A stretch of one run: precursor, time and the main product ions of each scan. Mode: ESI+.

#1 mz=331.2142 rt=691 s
strong (>30%): 123.1203 162.0678 218.1864 240.2832 247.1842 263.1293 273.1012 275.1568 276.1588 286.1602 328.3885 329.1930
medium (5-30%): 148.1190 329.2511

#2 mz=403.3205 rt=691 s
strong (>30%): 121.1013 123.0452 132.1078 135.0049 198.1204 207.0719 209.1132 250.1501 273.2164 283.2721 289.1341 295.1553 313.2017 329.2005 331.2512 335.1742 347.2442 401.2986

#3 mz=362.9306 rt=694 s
strong (>30%): 158.9654 226.9515 361.2261 361.2718
medium (5-30%): 222.0870 233.1210 263.0871 273.1865 289.1812 293.1961 301.1001 301.1830 302.1751 302.8917 303.1585 346.2581 347.1984 361.1513

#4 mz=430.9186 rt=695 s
strong (>30%): 90.9778 158.9641 226.9518 303.1168 429.2945
medium (5-30%): 91.0029 110.9063 159.9669 163.0750 177.0462 193.0516 243.0831 306.9753 357.1793 373.1638 374.3142 388.3010 429.3249

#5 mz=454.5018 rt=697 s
strong (>30%): 254.2822 454.4976
medium (5-30%): 226.2521 227.2501 230.2468 253.1111 258.2776 306.8462 310.3484 311.2934 312.0207 321.1321 436.4878 437.4955 444.0789 452.2631 452.3127 452.4872

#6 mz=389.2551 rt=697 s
strong (>30%): 389.2526
medium (5-30%): 122.0271 124.8575 132.9852 140.0894 179.0698 183.1383 187.1190 213.1354 219.1307 247.0931 270.1878 299.1758 303.2206 342.1969 368.7018 387.1833 387.2227

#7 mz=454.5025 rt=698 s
strong (>30%): 226.2532 454.4981
medium (5-30%): 198.2207 199.2280 230.2466 254.2853 258.2798 436.4861 438.4961
weak (<5%): 122.0292 163.1511 185.0879 215.1273 221.1977 239.8447 279.1642 286.2369 452.5152

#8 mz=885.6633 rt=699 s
strong (>30%): 226.9516 885.6526
medium (5-30%): 227.9555 232.8960 242.9227 307.1914 352.9076 354.2287 408.9144 429.2772 454.4961 465.2158 498.8933 508.5875 522.6115 557.1833 598.5184 883.7251

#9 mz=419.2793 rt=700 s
strong (>30%): 158.9645 207.1374 219.1454 223.1291 251.1360 263.8331 278.1629 285.1505 289.1065 299.1552 317.1711 333.1999 349.1906 352.1752 360.2173 417.2106 417.2821 417.3692

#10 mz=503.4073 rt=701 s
strong (>30%): 115.0756 158.9653 191.1840 280.2050 319.1594 353.2257 373.3099 401.3394 442.3361 443.2980 446.3384 500.2548 501.2569 501.3138 501.3875 501.4096 501.4691 503.4060

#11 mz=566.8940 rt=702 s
strong (>30%): 158.9644 226.9531
medium (5-30%): 112.1169 121.1077 243.9434 282.3122 283.3152 347.4218 362.9309 455.3141 467.3046 509.2783 556.6058 558.3210 563.3771 564.3757 564.6509 565.3596

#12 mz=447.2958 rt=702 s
strong (>30%): 447.2903
medium (5-30%): 158.9635 175.1472 179.0699 219.1337 220.1395 235.1278 244.9205 277.1357 279.1858 305.2098 317.2085 359.2171 377.2464 387.2797 431.3003 445.2806 445.3331

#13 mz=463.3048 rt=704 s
strong (>30%): 463.3010
medium (5-30%): 59.0499 123.0446 132.9831 139.0738 185.1994 195.1004 217.0735 309.1741 399.2397 400.3675 401.2241 460.4722 460.8096 461.2895 461.3027 461.3209 461.3593

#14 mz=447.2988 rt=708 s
strong (>30%): 370.1637 375.2125 445.2597 445.2779 445.3295 445.3669
medium (5-30%): 123.0408 169.1028 203.1100 209.0268 212.2012 251.0892 293.1686 351.2576 359.2893 391.2021 391.3194 431.2752

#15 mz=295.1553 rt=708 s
strong (>30%): 90.9783 119.0925 123.1158 158.9688 179.1048 189.1395 209.0758 280.1786 293.1277
medium (5-30%): 46.9030 160.1394 161.0180 174.9868 275.0981

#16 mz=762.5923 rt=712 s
strong (>30%): 226.9514 362.9296 522.5964 523.5969 762.5848
medium (5-30%): 207.1059 216.9261 295.1104 352.8914 354.2063 392.2722 420.8848 477.4048 508.5784 524.6061 650.4575 759.5559 760.5231

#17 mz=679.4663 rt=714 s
strong (>30%): 185.2263 186.1240 226.9500 270.9765 291.8406 295.1480 297.1037 355.0651 434.8956 464.3535 475.1332 495.2592 552.3228 607.3810 608.3892 612.6881 663.4467 679.4571

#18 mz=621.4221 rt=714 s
strong (>30%): 226.9494 619.3930 621.4207
medium (5-30%): 123.0389 216.9249 234.2314 236.1421 284.2933 319.1925 352.8953 463.1705 465.1945 492.5434 584.8952 618.4174 619.4233 619.5555 619.9019

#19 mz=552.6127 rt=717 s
strong (>30%): 226.9513 268.2974 282.3131 464.5169 492.5522 493.5506 506.5635 507.5723 550.3918 550.6334 552.6106
medium (5-30%): 223.0927 254.2875 256.2632 283.3213 464.4310 535.5496 549.6063

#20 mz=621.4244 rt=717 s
strong (>30%): 621.4184
medium (5-30%): 117.0939 123.0429 158.9643 216.9239 226.9519 233.2062 277.1749 307.1604 346.9919 518.4328 542.0385 606.6636 618.5106 619.3689 619.4029 619.4658 619.4813

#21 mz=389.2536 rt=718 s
strong (>30%): 389.2517
medium (5-30%): 103.0118 108.0845 121.0969 159.1218 185.9830 213.1386 241.2529 245.1139 254.1416 263.1646 263.1734 287.1542 329.1462 333.1774 349.1642 387.1899 387.2361

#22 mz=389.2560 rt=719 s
strong (>30%): 389.2508
medium (5-30%): 119.0882 123.0431 149.0240 159.1220 181.0787 217.1089 233.1183 239.0848 247.1344 249.0718 255.1614 259.0965 261.1476 319.2275 321.1186 387.1757 387.2378

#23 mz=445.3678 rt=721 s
strong (>30%): 139.0741 155.0288 173.0651 175.9572 234.1559 243.0558 273.1016 276.9634 287.1918 345.2042 358.1853 375.2413 387.2176 389.2240 389.2596 399.2362 443.2878 443.3440

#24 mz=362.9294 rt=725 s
strong (>30%): 158.9642 226.9516 361.2709
medium (5-30%): 103.0582 159.9689 164.0820 187.1464 209.0842 249.1059 251.1253 254.1922 274.1776 287.1742 301.7047 307.1369 361.1663 361.1780 361.2300

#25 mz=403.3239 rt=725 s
strong (>30%): 120.0815 123.0384 132.9876 135.0061 165.0559 173.0516 204.1407 207.1289 222.7994 229.1752 277.1417 306.1669 313.2015 317.2104 347.2587 375.1581 388.2815 401.2715

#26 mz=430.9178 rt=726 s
strong (>30%): 158.9641 291.1556
medium (5-30%): 135.0034 139.1089 179.1091 184.1066 194.0928 223.1025 235.1309 345.1330 371.2374 373.1869 373.3109 429.1830 429.2415 429.2721 429.3026 429.3444

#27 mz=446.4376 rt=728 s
strong (>30%): 107.9688 121.1014 137.0604 142.9357 157.0999 165.0869 188.9891 193.0842 199.0377 278.1471 319.1920 333.1633 360.3014 361.3032 377.2666 401.2206 443.3357 444.3443

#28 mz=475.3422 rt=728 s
strong (>30%): 116.0523 123.0850 135.0107 172.1183 219.1254 235.1364 237.1193 241.0616 261.1477 274.1583 274.9861 279.1504 291.2398 415.3245 419.1884 473.2590 473.3070 473.3976

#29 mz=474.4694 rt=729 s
strong (>30%): 135.0058 135.0801 174.1193 234.2503 294.7866 305.1412 312.3276 319.1389 321.2018 348.1689 359.2144 387.3255 415.2508 415.2854 417.3145 438.2903 440.2593 455.2899

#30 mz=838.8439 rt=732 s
strong (>30%): 226.9510 362.9307 430.9159 498.9018 522.5999
medium (5-30%): 111.0826 158.9637 267.1609 294.9379 325.1613 405.3611 430.9602 431.9246 431.9626 566.8922 571.2534 834.6192 835.6224

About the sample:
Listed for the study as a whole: Acropora, Porites
MS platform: maXis
Extract: 70% methanol
Material: coral or algae tissue disc
Transect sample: C
Setting: Flint island
Method: maXis qTOF positive mode
Data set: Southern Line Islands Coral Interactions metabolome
